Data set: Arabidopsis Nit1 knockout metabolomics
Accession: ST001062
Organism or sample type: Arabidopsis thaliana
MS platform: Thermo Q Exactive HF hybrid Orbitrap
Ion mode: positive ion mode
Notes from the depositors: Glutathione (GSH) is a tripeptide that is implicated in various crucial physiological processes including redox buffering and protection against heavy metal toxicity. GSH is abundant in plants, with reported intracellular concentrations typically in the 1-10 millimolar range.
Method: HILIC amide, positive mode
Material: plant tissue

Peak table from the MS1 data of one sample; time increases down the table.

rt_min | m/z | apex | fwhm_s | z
5.38 | 511.3595 | 5.5e6 | 2 | -
5.38 | 298.1500 | 4.3e6 | 5 | 1
5.38 | 134.0813 | 3.5e6 | 1 | 1
5.38 | 81.0449 | 2.5e6 | 1 | 1
5.38 | 518.3247 | 2.2e6 | 3 | 1
5.38 | 239.1505 | 9.4e5 | 4 | 1
5.40 | 134.0813 | 7.2e6 | 2 | 1
5.40 | 252.1089 | 1.9e6 | 3 | 1
5.40 | 520.3405 | 1.8e6 | 2 | 1
5.40 | 144.0657 | 1.3e6 | 5 | -
5.40 | 232.1295 | 8.6e5 | 4 | 1
5.41 | 310.1474 | 4.8e6 | 4 | 1
5.41 | 88.0758 | 5.0e6 | 7 | 1
5.41 | 118.0652 | 2.0e6 | 4 | -
5.43 | 719.1229 | 3.8e6 | 4 | 1
5.43 | 703.1490 | 2.6e6 | 3 | 1
5.43 | 488.1404 | 8.9e5 | 6 | -
5.44 | 104.1071 | 6.9e6 | 6 | -
5.44 | 385.1245 | 6.2e6 | 5 | 1
5.44 | 531.1286 | 3.9e6 | 3 | 1
5.44 | 699.1970 | 3.1e6 | 5 | 1
5.44 | 191.0486 | 3.1e6 | 6 | -
5.44 | 119.0493 | 2.7e6 | 2 | 1
5.44 | 340.0792 | 2.5e6 | 6 | -
5.44 | 366.1777 | 2.1e6 | 5 | -
5.44 | 225.0759 | 2.0e6 | 5 | -
5.44 | 440.0783 | 1.6e6 | 6 | 1
5.44 | 261.1635 | 1.0e6 | 2 | -
5.44 | 807.3454 | 1.8e6 | 5 | 1
5.45 | 175.0392 | 5.5e6 | 5 | 1
5.45 | 89.5264 | 5.0e6 | 5 | -
5.45 | 147.0442 | 4.2e6 | 5 | 1
5.45 | 499.1056 | 4.1e6 | 3 | 1
5.45 | 89.5282 | 3.3e6 | 5 | -
5.45 | 91.0544 | 2.9e6 | 5 | 1
5.45 | 482.0789 | 1.1e6 | 3 | 1
5.46 | 270.1551 | 7.0e6 | 5 | 1
5.46 | 253.1285 | 5.4e6 | 5 | 1
5.46 | 341.1633 | 4.7e6 | 4 | 1
5.46 | 234.1240 | 1.4e6 | 4 | 1
5.47 | 460.1455 | 8.7e5 | 3 | -
5.48 | 120.0657 | 1.4e6 | 3 | -
5.48 | 125.0711 | 1.2e6 | 14 | -
5.49 | 126.0663 | 1.7e6 | 3 | -
5.49 | 414.1618 | 1.5e6 | 5 | 1
5.49 | 133.0609 | 1.4e6 | 7 | -
5.49 | 85.0285 | 1.1e6 | 6 | -
5.49 | 261.1635 | 8.1e5 | 2 | -
5.49 | 287.1241 | 5.4e6 | 4 | 1
5.49 | 307.1768 | 3.7e6 | 4 | 1
5.49 | 102.1279 | 2.8e6 | 2 | 1
5.49 | 174.0552 | 8.7e5 | 4 | -
5.50 | 344.1166 | 4.6e6 | 3 | 1
5.50 | 118.0652 | 2.7e6 | 18 | 1
5.50 | 103.0544 | 9.1e5 | 5 | -
5.50 | 441.1001 | 8.8e5 | 3 | -
5.51 | 146.0636 | 6.1e6 | 33 | 1
5.51 | 96.0809 | 5.4e6 | 3 | 1
5.51 | 453.1035 | 4.0e6 | 3 | 1
5.51 | 436.0768 | 1.8e6 | 3 | 1
5.51 | 229.1074 | 1.2e6 | 3 | -
5.51 | 163.0602 | 7.9e5 | 5 | -
5.51 | 434.2026 | 7.9e5 | 3 | -
5.52 | 104.1071 | 5.0e6 | 12 | -
5.52 | 647.2719 | 3.5e6 | 4 | 1
5.52 | 102.1279 | 2.9e6 | 9 | 1
5.52 | 191.1432 | 2.6e6 | 4 | 1
5.52 | 412.1605 | 1.8e6 | 3 | -
5.52 | 145.0497 | 1.8e6 | 6 | -
5.52 | 394.0761 | 1.4e6 | 4 | 1
5.52 | 395.1312 | 1.1e6 | 3 | 1
5.52 | 406.1711 | 9.1e5 | 3 | -
5.52 | 457.2069 | 8.8e5 | 4 | 1
5.52 | 328.1607 | 7.9e5 | 3 | -
5.52 | 148.0792 | 3.6e6 | 3 | -
5.52 | 310.1324 | 1.3e6 | 3 | -
5.53 | 320.1344 | 2.0e6 | 3 | 1
5.53 | 116.1072 | 8.0e5 | 3 | -
5.54 | 87.8486 | 1.4e6 | 4 | -
5.54 | 88.3031 | 1.4e6 | 2 | -
5.55 | 303.0845 | 1.4e6 | 3 | -
5.55 | 84.0810 | 8.1e5 | 4 | -
5.55 | 319.1140 | 2.7e6 | 3 | -
5.55 | 307.1228 | 1.2e6 | 3 | -
5.55 | 455.1313 | 8.2e5 | 3 | -
5.56 | 90.0800 | 5.9e6 | 4 | -
5.56 | 74.0714 | 2.7e6 | 4 | -
5.56 | 127.1231 | 2.6e6 | 4 | -
5.56 | 315.0304 | 1.3e6 | 2 | -
5.56 | 283.2384 | 1.1e6 | 3 | -
5.56 | 88.7740 | 8.7e5 | 3 | -
5.56 | 90.5343 | 8.3e5 | 4 | -
5.56 | 427.1007 | 8.2e5 | 4 | -
5.56 | 87.3854 | 7.8e5 | 4 | -
5.57 | 322.1687 | 2.3e6 | 4 | -
5.57 | 534.4156 | 1.3e6 | 4 | -
5.57 | 178.0500 | 9.2e5 | 3 | -
5.58 | 88.0909 | 6.5e6 | 4 | -
5.58 | 301.1585 | 2.6e6 | 4 | 1
5.58 | 88.0616 | 3.9e6 | 4 | -
